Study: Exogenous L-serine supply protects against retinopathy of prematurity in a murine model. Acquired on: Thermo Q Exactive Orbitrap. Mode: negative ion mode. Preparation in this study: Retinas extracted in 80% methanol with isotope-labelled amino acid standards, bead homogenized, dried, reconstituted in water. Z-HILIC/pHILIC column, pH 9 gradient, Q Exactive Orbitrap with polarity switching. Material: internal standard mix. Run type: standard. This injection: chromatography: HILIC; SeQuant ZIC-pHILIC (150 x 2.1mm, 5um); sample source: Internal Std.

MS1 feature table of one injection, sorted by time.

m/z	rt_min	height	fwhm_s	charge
94.9622	19.30	3.4e4	14	-
76.9564	19.30	9.3e3	15	-
119.0389	19.39	9.1e3	22	-
226.9492	19.41	1.3e4	245	-
149.0454	19.41	1.2e4	11	-
161.0454	19.41	7.4e3	19	-
164.0339	19.43	6.3e3	73	-
196.9351	19.48	8.2e3	22	-
149.0454	19.50	1.5e4	14	-
172.9155	19.55	2.5e4	22	-
84.6982	19.55	6.5e3	36	-
304.9266	19.60	2.4e4	226	-
268.9068	19.62	1.3e4	198	-
161.0455	19.62	1.0e4	25	-
212.0927	19.62	5.5e3	26	-
188.9642	19.64	2.8e4	276	-
195.9380	19.64	1.5e4	208	-
197.9962	19.64	8.5e3	227	-
99.0186	19.64	6.4e3	47	-
117.0189	19.64	6.4e3	40	-
198.9897	19.66	1.7e4	283	-
154.9117	19.66	9.0e3	39	-
78.3839	19.66	6.5e3	36	-
69.9162	19.66	5.5e3	62	-
137.0261	19.69	1.6e4	152	-
93.0081	19.69	7.4e3	23	-
167.9818	19.71	2.8e4	285	-
94.9627	19.73	3.3e4	17	-
147.0294	19.73	7.7e3	12	-
149.0455	19.76	1.1e4	22	-
94.9961	19.78	3.3e4	5	-
172.9976	19.78	2.0e4	48	-
168.9473	19.78	2.0e4	229	-
254.9054	19.78	1.4e4	197	-
154.9807	19.78	1.1e4	34	-
334.8785	19.78	6.5e3	96	-
190.9292	19.83	9.8e3	204	-
175.9528	19.89	9.3e3	208	-
218.9749	19.92	1.3e4	248	-
221.0293	19.96	2.8e4	287	-
232.8945	19.96	7.0e3	63	-
78.3836	19.96	6.7e3	37	-
167.9855	19.96	6.6e3	52	-
178.9822	19.99	3.3e4	144	-
342.9965	19.99	6.6e3	216	-
176.9278	20.01	2.3e4	105	-
196.9351	20.01	8.5e3	12	-
161.0453	20.03	8.4e3	8	-
84.6981	20.05	6.3e3	40	-
88.4869	20.05	5.8e3	52	-
311.9004	20.08	1.8e4	230	-
118.9918	20.08	9.7e3	70	-
222.9399	20.08	5.6e3	76	-
164.9379	20.08	5.6e3	147	-
94.9623	20.10	3.5e4	70	-
172.9150	20.10	2.7e4	22	-
293.8898	20.10	2.6e4	225	-
154.9107	20.10	1.2e4	52	-
256.9598	20.12	3.4e4	281	-
168.9792	20.12	2.0e4	284	-
184.9928	20.15	1.8e4	288	-
321.0998	20.15	5.5e3	25	-
117.0191	20.17	7.9e3	21	-
210.0771	20.17	7.8e3	54	-
294.8868	20.19	1.8e4	225	-
76.9564	20.19	9.0e3	70	-
332.8827	20.19	8.2e3	92	-
257.9594	20.19	7.4e3	232	-
358.8790	20.19	6.4e3	116	-
305.9261	20.19	5.6e3	33	-
114.9003	20.22	1.1e4	184	-
270.8793	20.22	7.2e3	29	-
174.9606	20.24	3.0e4	280	-
244.9598	20.24	2.8e4	274	-
158.0456	20.24	8.2e3	32	-
205.0713	20.24	6.1e3	33	-
94.9964	20.26	3.1e4	21	-
173.9605	20.26	7.4e3	99	-
94.9629	20.28	2.6e4	12	-
172.9986	20.28	1.9e4	21	-
119.0396	20.28	8.4e3	17	-
76.9812	20.28	7.7e3	21	-
76.9568	20.28	7.3e3	11	-
154.0606	20.28	7.2e3	25	-
178.0607	20.28	6.5e3	34	-
125.8989	20.31	2.8e4	92	-
148.0501	20.35	3.6e4	40	-
190.0719	20.35	1.2e4	70	-
161.0455	20.35	1.1e4	29	-
213.0880	20.35	8.0e3	125	-
196.0614	20.35	6.4e3	77	-
94.9957	20.38	3.5e4	18	-
123.0549	20.38	2.0e4	69	-
137.0261	20.38	1.7e4	61	-
146.0345	20.38	1.0e4	12	-
76.9808	20.38	8.7e3	25	-
199.0723	20.38	5.9e3	11	-
221.9270	20.38	5.9e3	40	-
110.0234	20.38	5.7e3	178	-
197.9924	20.40	2.5e4	287	-
204.9381	20.40	7.4e3	54	-
134.0709	20.40	5.8e3	114	-
210.9124	20.42	2.3e4	221	-
256.9012	20.42	1.2e4	139	-
192.9018	20.42	9.8e3	65	-
86.0235	20.42	8.2e3	14	-
172.9276	20.44	1.3e4	212	-
136.9350	20.47	1.7e4	199	-
297.7670	20.49	7.8e3	33	-
117.0190	20.49	5.7e3	7	-
131.0811	20.51	3.4e4	19	-
250.9050	20.51	1.4e4	182	-
84.6984	20.51	7.0e3	40	-
172.9983	20.54	1.9e4	10	-
234.9275	20.54	8.1e3	175	-
277.9991	20.54	5.9e3	26	-
154.9813	20.56	1.1e4	33	-
119.0388	20.56	9.6e3	32	-
78.3839	20.56	5.9e3	48	-
398.8229	20.61	1.3e4	14	-
198.9072	20.61	6.8e3	10	-
106.0197	20.63	6.8e3	117	-
111.0550	20.63	6.6e3	29	-
149.0454	20.65	1.5e4	36	-
161.0454	20.65	7.4e3	8	-
243.0986	20.65	6.0e3	120	-
132.8664	20.72	1.3e4	203	-
222.9135	20.79	3.2e4	256	-
78.3832	20.79	6.6e3	37	-
154.9108	20.84	9.2e3	25	-
118.0397	20.86	2.5e4	70	-
133.0393	20.86	9.9e3	36	-
201.0767	20.86	9.9e3	47	-
134.8633	20.86	7.4e3	62	-
156.9535	20.88	2.9e4	267	-
133.0505	20.88	2.9e4	187	-
130.0396	20.88	2.7e4	189	-
186.0770	20.88	2.3e4	30	-
187.0611	20.88	1.9e4	29	-
147.0661	20.88	1.9e4	222	-
189.0768	20.88	1.7e4	81	-
116.0241	20.88	1.4e4	18	-
161.0818	20.88	8.4e3	45	-
193.0716	20.88	7.2e3	32	-
117.0191	20.88	6.4e3	22	-
119.0600	20.88	6.2e3	127	-
158.0345	20.88	6.0e3	28	-
356.8604	20.88	5.5e3	95	-
322.8849	20.90	1.5e4	59	-
121.0198	20.90	6.8e3	22	-
200.9434	20.93	6.7e3	68	-
84.6987	20.95	6.0e3	58	-
108.0190	20.97	2.0e4	28	-
184.0614	20.97	8.4e3	44	-
120.0553	21.00	3.2e4	222	-
90.0085	21.00	3.1e4	29	-
134.0345	21.00	3.0e4	117	-
110.0346	21.00	2.9e4	83	-
105.0444	21.00	2.6e4	80	-
81.0445	21.00	2.4e4	134	-
175.0611	21.00	2.3e4	34	-
82.0397	21.00	2.2e4	32	-
150.0658	21.00	2.1e4	222	-
159.0662	21.00	2.0e4	36	-
121.0393	21.00	1.8e4	36	-
82.0285	21.00	1.7e4	276	-
149.0455	21.00	1.7e4	30	-
124.0502	21.00	1.7e4	187	-
177.0767	21.00	1.6e4	30	-
68.0129	21.00	1.4e4	58	-
161.0455	21.00	1.4e4	17	-
119.0236	21.00	1.3e4	23	-
117.0192	21.00	1.2e4	7	-
126.0295	21.00	1.1e4	51	-
173.0454	21.00	1.0e4	45	-
93.0081	21.00	1.0e4	14	-
214.0720	21.00	1.0e4	40	-
164.0451	21.00	9.9e3	47	-
111.0186	21.00	9.8e3	29	-
89.0132	21.00	9.3e3	15	-
165.0767	21.00	9.2e3	19	-
166.0607	21.00	9.0e3	70	-
135.0298	21.00	8.7e3	30	-
113.0342	21.00	8.5e3	30	-
152.0451	21.00	8.5e3	29	-
174.0658	21.00	8.1e3	35	-
135.0549	21.00	8.0e3	8	-
173.0819	21.00	8.0e3	19	-
174.0770	21.00	7.8e3	14	-
96.0077	21.00	7.8e3	22	-
191.0560	21.00	7.4e3	35	-
96.0554	21.00	7.4e3	32	-
162.0771	21.00	7.4e3	24	-
94.0286	21.00	7.4e3	22	-
108.0553	21.00	7.2e3	32	-
191.0924	21.00	7.1e3	28	-
200.0563	21.00	7.1e3	30	-
229.0830	21.00	6.7e3	28	-
147.0299	21.00	6.5e3	21	-
151.0610	21.00	6.4e3	14	-
203.0923	21.00	6.3e3	43	-
150.0294	21.00	5.8e3	21	-
160.0614	21.00	5.7e3	30	-
232.0825	21.00	5.7e3	41	-
158.0709	21.00	5.6e3	56	-
98.0346	21.00	5.5e3	22	-
120.0189	21.02	3.1e4	119	-
94.9956	21.02	3.1e4	15	-
222.9255	21.02	1.0e4	66	-
118.9407	21.02	9.5e3	30	-
258.9022	21.02	7.3e3	57	-
216.9204	21.04	1.4e4	102	-
179.0560	21.04	6.9e3	23	-
313.9297	21.07	1.6e4	274	-
300.9029	21.07	1.4e4	73	-
224.9145	21.07	8.7e3	55	-
228.9569	21.09	1.2e4	65	-
94.9627	21.11	3.1e4	7	-
107.0237	21.13	1.7e4	21	-
328.8781	21.13	1.6e4	58	-
125.0342	21.13	1.2e4	33	-
97.0394	21.13	7.6e3	43	-
137.0454	21.13	6.3e3	41	-
162.0658	21.16	1.8e4	119	-
95.0238	21.16	1.8e4	29	-
202.0720	21.16	1.6e4	37	-
161.0455	21.16	1.2e4	11	-
144.0552	21.16	1.1e4	114	-
228.0877	21.16	1.0e4	19	-
138.0658	21.16	9.9e3	33	-
188.0563	21.16	8.1e3	72	-
137.0341	21.16	7.6e3	32	-
204.0876	21.16	7.2e3	28	-
78.3838	21.16	6.7e3	63	-
172.0614	21.18	1.3e4	69	-
216.0877	21.18	1.1e4	59	-
133.0586	21.18	5.9e3	36	-
199.0612	21.18	5.7e3	16	-
256.9131	21.20	1.1e4	75	-
156.0552	21.20	6.5e3	21	-
362.8773	21.23	7.5e3	41	-
139.0498	21.23	6.2e3	29	-
78.3834	21.25	6.2e3	29	-
272.9205	21.30	6.7e3	50	-
196.9344	21.32	1.2e4	256	-
274.9237	21.32	8.5e3	41	-
221.9279	21.32	5.9e3	90	-
94.9958	21.34	3.3e4	48	-
76.9808	21.34	9.2e3	66	-
119.0389	21.34	8.9e3	97	-
368.8823	21.34	5.9e3	14	-
172.9163	21.41	9.3e3	19	-
334.8950	21.53	3.6e4	48	-
268.9232	21.53	3.5e4	46	-
262.9062	21.53	2.7e4	65	-
400.8667	21.53	1.7e4	40	-
394.8496	21.55	6.4e3	50	-
146.9644	21.57	9.6e3	35	-
262.9181	21.59	7.6e3	58	-
84.6996	21.59	5.7e3	29	-
116.9999	21.62	7.2e3	28	-
172.9150	21.64	1.6e4	32	-
172.9986	21.64	8.1e3	14	-
156.9427	21.66	3.4e4	11	-
316.8767	21.69	9.6e3	15	-
278.8801	21.69	8.8e3	21	-
338.8587	21.69	8.4e3	70	-
344.8518	21.69	8.1e3	43	-
238.8994	21.71	1.2e4	15	-
210.9124	21.73	1.5e4	12	-
238.8874	21.73	1.1e4	12	-
156.9429	21.76	1.8e4	8	-
262.8767	21.76	1.4e4	70	-
254.8734	21.76	9.7e3	12	-
192.9018	21.76	8.0e3	11	-
332.8505	21.76	7.2e3	11	-
360.8257	21.76	7.2e3	13	-
294.8660	21.76	7.0e3	10	-
310.8400	21.78	6.7e3	7	-
270.8474	21.78	6.4e3	7	-
285.7982	21.78	5.6e3	35	-
236.8598	21.80	3.4e4	14	-
320.8421	21.80	8.3e3	11	-
480.7362	21.80	7.5e3	7	-
376.8117	21.80	6.3e3	10	-
292.8264	21.80	6.2e3	7	-
276.8524	21.83	3.5e4	11	-
94.9961	21.83	2.8e4	12	-
358.7982	21.83	1.7e4	8	-
398.7906	21.83	1.4e4	11	-
278.8505	21.83	1.0e4	11	-
162.9460	21.85	1.5e4	41	-
464.7622	21.87	1.8e4	11	-
344.8223	21.87	9.9e3	15	-
238.8580	21.87	7.9e3	15	-
384.8148	21.87	7.6e3	15	-
382.8168	21.90	3.3e4	17	-
448.7884	21.90	3.0e4	44	-
304.8683	21.90	1.0e4	58	-
676.6908	21.90	8.6e3	28	-
482.7755	21.90	6.0e3	13	-
74.9665	21.90	5.5e3	29	-
328.8484	21.92	1.1e4	48	-
440.8015	21.92	1.1e4	12	-
504.7548	21.92	7.8e3	12	-
379.8325	21.92	7.5e3	22	-
201.0767	21.92	6.0e3	25	-
125.8989	21.94	3.0e4	298	-
200.9405	21.94	2.6e4	28	-
156.9505	21.94	2.3e4	28	-
154.9139	21.94	1.4e4	32	-
207.8285	21.94	1.3e4	101	-
130.9737	21.94	8.0e3	32	-
661.7166	21.94	7.2e3	21	-
117.9534	21.94	6.7e3	36	-
101.9795	21.94	6.0e3	40	-
449.8083	21.94	5.7e3	24	-
198.9038	21.96	2.9e4	37	-
80.0105	21.96	1.4e4	19	-
554.7529	21.96	1.4e4	29	-
97.9825	21.96	1.0e4	32	-
485.7965	21.96	9.0e3	21	-
116.0240	21.96	8.3e3	19	-
599.7477	21.96	7.9e3	14	-
391.8416	21.96	6.6e3	14	-
888.6192	21.96	6.0e3	25	-
159.0080	21.99	3.3e4	22	-
472.8070	21.99	2.2e4	28	-
222.8840	21.99	1.9e4	53	-
371.8454	21.99	1.2e4	21	-
477.8093	21.99	9.8e3	18	-
501.7704	21.99	6.1e3	26	-
400.8665	22.01	2.9e4	17	-
456.8331	22.01	2.6e4	21	-
424.8275	22.01	2.2e4	21	1
538.7791	22.01	1.8e4	22	-
206.9485	22.01	1.6e4	18	-
284.8971	22.01	1.5e4	28	-
355.8714	22.01	1.5e4	11	-
660.7169	22.01	1.4e4	24	-
272.9205	22.01	1.1e4	17	-
180.9306	22.01	1.1e4	17	-
194.9067	22.01	1.1e4	30	-
578.7718	22.01	9.0e3	22	-
493.7834	22.01	7.3e3	26	-
312.8745	22.01	7.2e3	35	-
347.8845	22.01	5.6e3	14	-
96.9869	22.03	2.2e4	15	-
156.9415	22.03	2.0e4	19	-
644.7434	22.03	1.6e4	17	-
363.8585	22.03	1.5e4	18	-
522.8049	22.03	1.5e4	19	-
408.8536	22.03	1.4e4	14	-
856.6706	22.03	7.5e3	17	-
173.0818	22.03	6.8e3	19	-
180.9900	22.03	6.3e3	18	-
469.8224	22.03	6.1e3	12	-
84.6984	22.03	5.9e3	25	-
500.8229	22.03	5.6e3	26	-
288.8944	22.06	1.4e4	29	-
375.8676	22.06	1.2e4	11	-
383.8549	22.06	1.1e4	19	-
206.8359	22.06	1.0e4	335	-
440.8589	22.06	9.7e3	17	-
628.7691	22.06	9.6e3	15	-
766.6811	22.06	8.2e3	19	-
434.8123	22.06	7.7e3	29	-
114.9999	22.06	6.9e3	18	-
750.7069	22.06	6.4e3	14	-
268.9232	22.08	3.6e4	18	-
175.0611	22.08	1.3e4	51	-
652.7299	22.08	1.1e4	17	1
872.6444	22.08	8.6e3	18	-
594.7453	22.08	7.9e3	26	-
562.7972	22.08	6.8e3	18	-
210.0771	22.08	5.5e3	14	-
672.7252	22.13	8.1e3	26	-
591.7603	22.13	5.5e3	23	-
516.7971	22.15	8.1e3	21	-
570.7265	22.15	7.1e3	30	-
450.7864	22.15	6.8e3	22	-
441.8215	22.15	6.4e3	14	-
433.8140	22.15	6.1e3	26	-
94.9958	22.17	2.5e4	10	-
488.7812	22.17	1.4e4	33	-
782.6554	22.17	9.3e3	26	-
295.7690	22.17	7.9e3	7	-
610.7189	22.17	6.1e3	25	-
450.8280	22.19	6.1e3	25	-
532.7711	22.19	6.1e3	33	-
482.7758	22.19	6.0e3	32	-
688.6984	22.19	6.0e3	17	-
300.8710	22.24	5.7e3	39	-
398.7904	22.29	9.5e3	26	-
135.0298	22.29	6.7e3	54	-
78.3836	22.29	5.6e3	41	-
464.7622	22.31	1.3e4	29	-
320.8421	22.33	5.7e3	28	-
94.9954	22.38	1.7e4	15	-
154.9139	22.38	9.0e3	12	-
